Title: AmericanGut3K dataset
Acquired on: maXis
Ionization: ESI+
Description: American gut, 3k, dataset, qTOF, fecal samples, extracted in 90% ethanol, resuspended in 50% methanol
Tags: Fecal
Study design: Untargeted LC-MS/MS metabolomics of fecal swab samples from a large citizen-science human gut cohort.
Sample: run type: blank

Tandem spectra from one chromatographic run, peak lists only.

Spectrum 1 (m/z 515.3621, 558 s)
90.9742 | 63; 181.9558 | 90; 190.9052 | 107; 192.9056 | 65; 197.0651 | 92; 251.2280 | 75;
292.8244 | 48; 305.3011 | 41; 341.3010 | 39; 381.2945 | 73; 469.3239 | 53; 475.7646 | 102;
495.3353 | 56; 495.3799 | 44; 501.4774 | 46; 512.3608 | 48; 512.4998 | 80; 512.5580 | 126;
513.4254 | 58; 513.8024 | 97; 515.3582 | 1000

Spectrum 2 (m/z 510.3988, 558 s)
83.0848 | 25; 89.0602 | 26; 111.1158 | 18; 157.1247 | 43; 168.9187 | 29; 182.1949 | 22;
186.1264 | 29; 204.9854 | 21; 254.2266 | 22; 256.2600 | 62; 257.2407 | 24; 282.2771 | 38;
284.1768 | 23; 284.2900 | 64; 285.2957 | 28; 298.3171 | 19; 303.2086 | 31; 461.2757 | 24;
462.2955 | 22; 465.3781 | 39; 466.3350 | 20; 495.3371 | 19; 506.8441 | 20; 507.1012 | 21;
508.1614 | 35; 508.2421 | 20; 508.4514 | 21; 508.5463 | 1000

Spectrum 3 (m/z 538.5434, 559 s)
87.0425 | 181; 111.0803 | 87; 133.0935 | 79; 145.0917 | 87; 204.8222 | 76; 246.1567 | 68;
252.0497 | 63; 281.2963 | 84; 282.2820 | 1000; 283.2639 | 118; 285.0076 | 63; 295.0445 | 81;
299.2870 | 115; 300.3037 | 60; 301.3062 | 73; 311.2924 | 68; 325.7989 | 84; 335.0648 | 84;
358.0806 | 60; 371.0954 | 73; 389.3207 | 73; 399.2912 | 60; 504.1840 | 66; 509.8714 | 84;
535.3133 | 66; 535.5595 | 131; 536.3145 | 108; 536.5745 | 87

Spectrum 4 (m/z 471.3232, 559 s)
135.0846 | 682; 161.0569 | 409; 173.1536 | 613; 177.1054 | 500; 188.9032 | 591; 203.1381 | 1000;
226.8882 | 568; 257.2445 | 659; 306.1449 | 705; 356.1191 | 705; 386.1879 | 500; 423.3268 | 477;
466.5422 | 500; 467.5498 | 477; 468.5298 | 545; 469.0048 | 523; 469.2829 | 909; 469.3651 | 682;
469.5577 | 909

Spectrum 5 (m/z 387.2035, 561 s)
80.9444 | 349; 149.1322 | 384; 154.1344 | 372; 161.0512 | 198; 189.1238 | 349; 208.9085 | 419;
250.9969 | 384; 254.1397 | 244; 287.2357 | 233; 292.1498 | 395; 299.0580 | 349; 385.1615 | 186;
385.2585 | 1000; 385.2950 | 302

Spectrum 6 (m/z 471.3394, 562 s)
86.1033 | 160; 89.0597 | 90; 269.0602 | 50; 284.8175 | 50; 286.0462 | 58; 301.1830 | 53;
304.8413 | 58; 414.0371 | 100; 417.3178 | 88; 424.3459 | 73; 468.5438 | 53; 469.3079 | 63;
469.3462 | 93; 469.5524 | 78; 471.3327 | 1000

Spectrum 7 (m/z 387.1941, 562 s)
97.0650 | 55; 148.9800 | 47; 219.0547 | 47; 228.1117 | 39; 251.1081 | 32; 311.8099 | 34;
338.3318 | 32; 339.3512 | 62; 341.1922 | 68; 341.2173 | 62; 370.1513 | 32; 377.2861 | 51;
384.7881 | 30; 385.2037 | 38; 385.2563 | 389; 387.1983 | 1000

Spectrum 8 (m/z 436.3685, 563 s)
85.0951 | 44; 97.1051 | 36; 98.9838 | 1000; 100.9893 | 37; 116.9965 | 80; 157.0887 | 26;
203.1224 | 33; 268.1764 | 30; 308.1780 | 25; 321.1464 | 24; 421.3144 | 23; 434.3082 | 25;
436.3628 | 46

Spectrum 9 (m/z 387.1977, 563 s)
87.0530 | 43; 89.0584 | 59; 98.0700 | 61; 118.0731 | 61; 190.9053 | 71; 225.0445 | 39;
284.9767 | 41; 296.1287 | 59; 305.7847 | 39; 327.0875 | 65; 341.1952 | 267; 385.2576 | 433;
387.1985 | 1000

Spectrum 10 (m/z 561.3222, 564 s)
128.1052 | 59; 133.0909 | 95; 137.1105 | 86; 157.1276 | 79; 160.1095 | 86; 175.1059 | 81;
190.9017 | 48; 193.0832 | 77; 225.1096 | 106; 282.2316 | 86; 282.2785 | 375; 299.3153 | 95;
309.9507 | 63; 310.3089 | 477; 311.3155 | 59; 322.8027 | 63; 327.3435 | 131; 362.9733 | 48;
391.3196 | 75; 423.9331 | 75; 457.2624 | 63; 528.5339 | 52; 558.4356 | 81; 558.5497 | 75;
559.3093 | 66; 559.3784 | 760; 559.5125 | 93; 561.3266 | 1000

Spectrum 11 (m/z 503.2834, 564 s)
88.0458 | 89; 168.0582 | 66; 173.1176 | 60; 205.1973 | 66; 229.1425 | 83; 254.2444 | 66;
272.1660 | 60; 274.1906 | 86; 277.2173 | 86; 291.2267 | 66; 300.0663 | 75; 301.0540 | 60;
313.2694 | 60; 321.1437 | 49; 333.1909 | 95; 355.2097 | 86; 387.2542 | 83; 457.2795 | 66;
483.3508 | 112; 501.2345 | 57; 501.3600 | 52; 501.3889 | 101; 501.4551 | 109; 501.4974 | 78;
503.2813 | 1000

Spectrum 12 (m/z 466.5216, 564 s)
99.1179 | 919; 115.0767 | 757; 152.1134 | 487; 160.9124 | 567; 182.0457 | 1000; 183.2139 | 1000;
193.1198 | 946; 195.1240 | 594; 239.1500 | 729; 273.2248 | 621; 352.8009 | 757; 401.2240 | 838;
418.0230 | 513; 421.3450 | 919; 451.3302 | 594; 462.9365 | 513

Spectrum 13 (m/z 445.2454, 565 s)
107.9641 | 64; 183.0484 | 37; 233.1718 | 62; 239.1274 | 46; 240.1015 | 48; 328.9728 | 80;
341.1925 | 41; 399.2312 | 94; 400.2319 | 71; 428.3795 | 44; 442.2634 | 55; 442.3581 | 39;
443.2974 | 122; 443.3360 | 166; 443.3716 | 69; 445.2426 | 1000

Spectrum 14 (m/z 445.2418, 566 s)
107.0467 | 76; 107.9637 | 86; 227.0723 | 80; 278.9207 | 55; 279.2102 | 86; 341.1903 | 55;
368.7620 | 55; 399.1867 | 52; 399.2335 | 144; 428.3552 | 80; 440.6841 | 49; 443.3347 | 514;
445.2408 | 1000

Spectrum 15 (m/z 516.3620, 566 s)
127.0555 | 154; 141.9312 | 134; 161.1381 | 154; 171.1362 | 154; 180.8741 | 154; 188.9144 | 181;
190.9045 | 154; 229.0108 | 161; 231.0783 | 168; 237.1453 | 121; 239.0968 | 174; 257.2685 | 114;
290.8333 | 168; 308.8380 | 128; 318.1699 | 134; 421.2426 | 114; 429.2601 | 114; 455.8964 | 134;
457.2855 | 141; 467.3336 | 195; 470.3108 | 121; 473.2513 | 134; 498.3463 | 134; 512.8793 | 181;
514.3485 | 195; 514.6651 | 114; 514.7228 | 188; 516.3544 | 1000

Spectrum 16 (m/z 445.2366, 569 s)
94.9413 | 241; 121.0605 | 374; 177.1102 | 253; 248.2878 | 639; 275.1514 | 337; 299.0094 | 289;
342.1914 | 313; 361.0300 | 241; 368.2874 | 446; 375.1265 | 301; 383.2207 | 410; 399.2346 | 361;
426.0995 | 301; 426.3187 | 325; 443.3206 | 1000

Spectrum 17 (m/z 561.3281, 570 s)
99.0764 | 57; 123.0816 | 40; 252.9303 | 73; 268.9924 | 37; 281.2781 | 53; 282.2821 | 244;
283.2868 | 62; 299.3060 | 51; 310.3098 | 286; 316.2923 | 66; 327.3115 | 57; 343.1426 | 44;
359.2342 | 40; 361.2002 | 40; 449.3730 | 44; 458.2886 | 40; 487.2919 | 40; 515.3214 | 130;
558.3911 | 66; 559.3854 | 1000; 559.5045 | 156; 559.5532 | 42; 561.3240 | 899

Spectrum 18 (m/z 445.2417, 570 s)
110.0283 | 74; 169.0688 | 50; 181.9554 | 142; 190.9987 | 74; 308.8105 | 65; 327.1776 | 68;
359.0330 | 124; 399.2331 | 186; 400.2391 | 186; 401.2419 | 68; 429.2113 | 62; 443.0515 | 50;
443.2733 | 50; 443.3384 | 507; 445.2430 | 1000

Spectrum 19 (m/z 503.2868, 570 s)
99.0431 | 244; 107.9670 | 418; 117.0849 | 232; 167.9305 | 360; 183.0627 | 209; 189.1704 | 372;
242.1070 | 232; 252.9506 | 349; 255.2530 | 221; 280.2577 | 256; 343.0839 | 302; 343.2175 | 221;
399.2299 | 651; 400.2494 | 395; 457.2853 | 1000; 464.4584 | 256; 501.2978 | 267; 501.3589 | 372;
501.6908 | 244

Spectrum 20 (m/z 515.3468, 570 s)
132.1060 | 433; 168.9218 | 333; 190.9061 | 733; 251.0990 | 333; 257.2693 | 600; 288.1703 | 300;
308.8434 | 367; 309.8439 | 333; 337.8106 | 367; 351.1781 | 333; 411.2686 | 367; 427.2669 | 433;
427.3808 | 300; 435.3550 | 267; 471.3160 | 433; 489.7809 | 550; 496.3260 | 333; 496.3718 | 300;
499.2587 | 350; 512.3057 | 350; 512.3752 | 917; 513.3755 | 1000

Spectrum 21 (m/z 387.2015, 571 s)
109.0624 | 43; 333.2831 | 55; 341.1954 | 176; 373.0417 | 40; 385.2588 | 221; 387.2028 | 1000

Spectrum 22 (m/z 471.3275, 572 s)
141.0568 | 69; 171.1368 | 67; 177.1139 | 44; 190.9066 | 81; 192.1195 | 98; 204.9823 | 61;
264.9680 | 61; 265.7094 | 50; 284.8224 | 44; 336.7971 | 38; 407.2431 | 58; 426.3033 | 46;
445.2791 | 48; 451.4681 | 67; 468.3131 | 46; 468.4983 | 42; 468.5470 | 50; 469.3419 | 35;
471.3326 | 1000

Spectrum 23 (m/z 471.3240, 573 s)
90.0609 | 52; 107.0860 | 70; 133.0879 | 50; 135.0305 | 56; 138.9111 | 56; 245.0870 | 62;
251.0468 | 40; 271.1122 | 42; 283.2753 | 36; 320.3445 | 50; 361.1928 | 46; 362.1703 | 64;
405.9687 | 38; 424.3195 | 36; 425.3286 | 76; 427.1543 | 42; 462.6866 | 40; 468.3476 | 32;
469.3635 | 48; 471.3297 | 1000

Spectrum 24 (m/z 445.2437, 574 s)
107.9671 | 35; 115.9631 | 46; 139.0709 | 40; 185.1363 | 54; 265.0525 | 35; 277.2556 | 29;
341.1963 | 46; 355.9720 | 56; 389.2081 | 46; 399.2311 | 119; 443.3290 | 322; 445.2396 | 1000

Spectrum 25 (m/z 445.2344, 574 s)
80.9485 | 302; 81.0720 | 233; 163.0688 | 224; 258.1347 | 207; 277.0248 | 259; 341.1942 | 293;
357.1947 | 215; 380.2434 | 172; 399.0970 | 172; 399.2277 | 172; 417.0040 | 250; 443.1359 | 224;
443.1938 | 181; 443.2942 | 775; 443.3299 | 1000

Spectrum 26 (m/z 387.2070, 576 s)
147.0784 | 43; 207.9524 | 42; 269.8796 | 36; 283.1503 | 43; 325.2351 | 43; 341.1902 | 134;
342.7699 | 38; 371.2416 | 68; 385.2556 | 355; 387.2019 | 1000

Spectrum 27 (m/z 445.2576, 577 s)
82.9441 | 157; 107.9633 | 239; 203.1094 | 138; 240.0680 | 176; 249.1323 | 233; 297.1962 | 126;
341.1891 | 132; 362.0312 | 113; 369.2747 | 145; 379.2981 | 113; 399.2363 | 358; 400.2227 | 132;
400.2498 | 226; 404.1410 | 145; 412.0483 | 233; 425.3378 | 208; 430.0894 | 132; 443.3307 | 1000

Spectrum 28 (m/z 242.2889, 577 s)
85.1030 | 1000; 99.1195 | 284; 113.1330 | 375; 127.1135 | 261; 140.1526 | 364; 225.0466 | 250

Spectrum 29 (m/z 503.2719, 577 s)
98.0983 | 320; 159.9731 | 300; 177.1604 | 200; 241.0964 | 400; 244.0162 | 160; 253.1444 | 300;
267.9890 | 260; 357.1882 | 230; 368.9110 | 250; 420.9899 | 230; 425.8973 | 340; 432.9672 | 250;
445.2439 | 270; 457.2748 | 590; 501.3305 | 1000; 501.5270 | 180

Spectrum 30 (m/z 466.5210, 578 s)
134.0917 | 338; 135.1167 | 292; 139.0730 | 246; 223.0676 | 477; 242.2837 | 1000; 267.1425 | 384;
283.1212 | 369; 297.1091 | 538; 323.2510 | 354; 345.2435 | 446; 351.1819 | 569; 405.2705 | 261;
406.2562 | 261; 407.2209 | 461; 407.2558 | 400; 408.1949 | 338; 421.3424 | 508; 422.4287 | 431;
440.8408 | 292; 445.3692 | 308

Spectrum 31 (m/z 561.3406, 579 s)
88.0446 | 33; 122.0797 | 71; 140.0472 | 43; 181.8775 | 43; 183.0618 | 39; 184.0473 | 39;
184.8169 | 87; 216.9225 | 41; 261.1691 | 56; 272.1222 | 69; 282.2844 | 169; 285.9456 | 67;
308.7244 | 35; 310.3062 | 266; 311.3096 | 46; 329.8921 | 63; 331.3046 | 43; 411.2742 | 39;
457.2751 | 43; 472.1406 | 65; 486.3674 | 43; 497.1622 | 50; 497.3734 | 48; 515.3174 | 50;
521.2717 | 48; 558.3741 | 69; 559.3816 | 1000; 559.5154 | 132

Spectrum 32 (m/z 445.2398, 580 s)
163.1467 | 101; 197.0459 | 95; 223.0568 | 159; 341.1948 | 95; 379.8264 | 116; 380.9194 | 132;
399.2431 | 307; 402.4440 | 95; 443.3019 | 1000

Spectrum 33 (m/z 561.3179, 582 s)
155.1051 | 71; 175.0670 | 83; 264.2694 | 78; 281.2553 | 88; 282.2734 | 56; 310.3107 | 237;
312.3292 | 46; 361.3416 | 63; 393.1169 | 66; 396.9559 | 66; 432.6961 | 54; 438.9919 | 73;
459.2074 | 49; 514.3900 | 39; 515.3187 | 132; 516.3257 | 51; 538.5693 | 71; 553.4376 | 63;
557.7742 | 73; 558.3716 | 41; 559.3793 | 883; 559.5120 | 254; 561.3236 | 1000

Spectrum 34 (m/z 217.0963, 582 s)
90.9759 | 500; 151.9367 | 1000; 174.9594 | 500; 201.1243 | 429

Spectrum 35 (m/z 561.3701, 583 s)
117.0928 | 50; 177.1673 | 43; 282.2804 | 245; 287.2466 | 65; 310.3113 | 110; 327.3521 | 54;
353.2256 | 50; 368.9785 | 48; 370.2405 | 69; 427.8600 | 41; 457.2816 | 87; 473.3203 | 65;
498.7926 | 65; 515.3206 | 134; 516.3242 | 91; 518.9818 | 74; 558.9362 | 52; 559.3804 | 1000;
559.5126 | 173

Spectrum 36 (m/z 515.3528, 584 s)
91.0641 | 76; 190.9024 | 128; 202.1129 | 59; 253.1043 | 78; 283.2629 | 95; 290.8383 | 85;
291.0101 | 54; 299.8372 | 47; 308.8403 | 54; 318.7641 | 38; 331.3166 | 59; 436.2727 | 64;
507.8068 | 57; 512.3900 | 54; 512.5353 | 73; 512.9796 | 64; 515.3574 | 1000

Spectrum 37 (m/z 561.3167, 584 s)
118.0818 | 61; 159.1292 | 49; 175.1314 | 49; 211.0899 | 49; 255.0842 | 61; 282.0153 | 70;
287.0985 | 39; 310.1208 | 39; 310.3164 | 90; 330.8424 | 37; 348.1913 | 37; 354.9719 | 35;
457.2789 | 107; 458.2943 | 35; 461.8887 | 43; 475.1556 | 41; 507.7633 | 62; 515.3002 | 100;
516.3224 | 43; 518.9973 | 39; 528.3075 | 39; 556.5289 | 49; 558.4493 | 45; 558.5629 | 41;
559.2478 | 59; 559.3814 | 781; 559.5219 | 320; 561.3243 | 1000

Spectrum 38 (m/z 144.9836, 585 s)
121.9667 | 1000; 122.9663 | 46; 131.9582 | 46; 144.9803 | 504

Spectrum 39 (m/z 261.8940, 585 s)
118.9622 | 551; 133.9760 | 510; 162.0854 | 469; 175.1093 | 449; 210.8852 | 1000; 238.8761 | 490;
260.1708 | 449

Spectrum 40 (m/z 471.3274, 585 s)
81.0647 | 102; 140.0379 | 88; 293.1683 | 63; 386.8102 | 54; 409.2192 | 61; 432.9869 | 71;
448.9321 | 80; 451.3658 | 54; 468.4736 | 97; 468.5404 | 97; 468.6741 | 66; 469.1945 | 41;
469.2357 | 119; 469.3656 | 95; 471.3300 | 1000

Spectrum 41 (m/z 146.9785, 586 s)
119.9740 | 64; 123.9645 | 1000; 125.8546 | 55; 133.9597 | 107; 146.9786 | 199

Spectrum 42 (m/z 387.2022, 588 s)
87.0492 | 253; 177.1083 | 316; 291.2294 | 295; 341.1338 | 326; 341.1959 | 347; 343.0992 | 347;
367.9789 | 210; 384.8127 | 221; 385.2528 | 1000; 385.2877 | 526

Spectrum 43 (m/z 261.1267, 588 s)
116.9704 | 80; 205.1055 | 95; 230.8619 | 86; 233.9038 | 69; 238.8660 | 49; 246.9051 | 72;
261.1296 | 1000

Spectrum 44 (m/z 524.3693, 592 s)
82.0240 | 46; 87.0408 | 64; 127.1495 | 48; 133.0881 | 48; 180.9907 | 54; 190.9005 | 201;
207.0150 | 85; 223.0270 | 46; 227.2018 | 62; 233.0300 | 48; 281.1506 | 54; 290.8233 | 56;
292.0410 | 66; 301.1687 | 75; 329.2071 | 83; 339.0971 | 50; 368.1554 | 64; 375.4394 | 68;
381.1164 | 66; 407.1177 | 58; 457.8473 | 52; 506.0328 | 54; 521.3163 | 79; 522.4257 | 58;
522.4736 | 64; 522.5168 | 95; 522.5619 | 1000; 522.8297 | 77

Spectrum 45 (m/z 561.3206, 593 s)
190.8684 | 99; 202.0583 | 93; 239.0755 | 73; 249.1080 | 67; 282.2839 | 239; 305.8139 | 93;
309.9661 | 117; 312.3158 | 73; 324.2947 | 76; 332.8710 | 58; 469.3038 | 52; 496.9748 | 50;
499.2842 | 73; 515.3217 | 216; 516.3193 | 120; 516.9342 | 50; 519.1505 | 67; 539.0985 | 47;
555.9537 | 47; 558.3798 | 55; 558.4535 | 58; 559.3849 | 924; 559.5109 | 204; 561.3230 | 1000

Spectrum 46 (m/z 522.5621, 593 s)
87.0550 | 74; 97.0669 | 78; 133.0837 | 119; 144.0358 | 71; 154.9911 | 48; 158.9619 | 50;
160.9713 | 67; 190.9022 | 176; 191.8992 | 76; 202.9892 | 62; 207.0153 | 55; 213.1341 | 69;
242.8567 | 55; 251.0392 | 62; 269.2686 | 57; 270.2753 | 48; 271.2840 | 76; 290.8231 | 76;
308.8550 | 81; 309.2751 | 55; 311.2882 | 67; 323.1055 | 62; 427.1522 | 57; 434.9957 | 43;
454.9697 | 50; 479.3009 | 74; 479.3363 | 71; 522.5641 | 1000

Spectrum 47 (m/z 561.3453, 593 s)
118.0866 | 51; 151.0694 | 46; 199.1533 | 53; 202.2163 | 50; 243.8494 | 38; 282.2799 | 32;
297.0508 | 44; 309.3218 | 38; 310.3143 | 154; 327.3145 | 57; 342.9207 | 67; 350.9653 | 50;
396.1826 | 48; 462.7258 | 44; 485.2529 | 32; 503.3270 | 50; 514.3554 | 46; 515.3173 | 149;
516.3276 | 99; 528.0928 | 59; 542.3610 | 48; 558.3638 | 32; 558.5286 | 51; 559.3239 | 48;
559.3810 | 1000; 559.4660 | 34; 559.5100 | 115; 559.5828 | 42

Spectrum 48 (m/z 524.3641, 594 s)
82.0752 | 67; 99.0821 | 89; 115.0790 | 84; 123.0400 | 81; 141.0927 | 92; 187.0846 | 103;
188.1302 | 81; 188.9131 | 75; 190.8990 | 279; 201.1622 | 64; 201.2092 | 89; 242.2777 | 70;
270.2765 | 72; 279.0543 | 64; 284.2843 | 100; 308.8297 | 97; 311.2913 | 92; 330.8340 | 81;
334.2100 | 78; 339.6956 | 89; 359.2397 | 84; 367.2412 | 64; 411.1620 | 84; 471.1698 | 145;
521.3499 | 89; 522.3514 | 156; 522.5612 | 1000; 524.3669 | 270

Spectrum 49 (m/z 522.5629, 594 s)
95.0832 | 74; 115.9628 | 51; 125.0573 | 92; 149.0437 | 123; 160.9743 | 74; 180.9817 | 59;
184.9891 | 77; 190.9019 | 281; 198.9135 | 51; 200.8995 | 87; 207.0081 | 100; 251.0448 | 66;
271.2839 | 59; 305.2970 | 79; 311.2949 | 148; 312.2903 | 125; 333.2583 | 51; 355.0582 | 56;
374.0053 | 77; 411.0425 | 64; 415.1483 | 61; 417.0616 | 54; 464.3206 | 74; 466.5125 | 59;
477.0867 | 87; 479.3256 | 54; 501.5111 | 49; 522.5627 | 1000

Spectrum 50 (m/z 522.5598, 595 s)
87.0472 | 102; 162.0438 | 92; 162.9850 | 76; 190.9070 | 173; 201.1587 | 51; 208.9141 | 79;
216.0980 | 89; 231.0329 | 53; 242.2480 | 51; 256.2592 | 56; 276.9826 | 76; 284.2858 | 81;
308.8384 | 74; 311.2958 | 102; 312.2929 | 59; 315.8252 | 71; 324.8824 | 51; 330.8294 | 109;
354.0767 | 81; 366.1204 | 94; 393.1539 | 59; 423.2266 | 64; 427.1514 | 122; 430.1360 | 59;
458.7218 | 59; 502.5179 | 81; 519.9771 | 59; 522.5663 | 1000

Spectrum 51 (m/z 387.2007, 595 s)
87.0453 | 100; 203.0288 | 68; 242.8271 | 90; 327.2620 | 53; 328.0028 | 50; 341.0359 | 68;
341.1941 | 190; 342.1915 | 63; 385.1891 | 53; 385.2520 | 201; 385.2957 | 163; 387.1976 | 1000
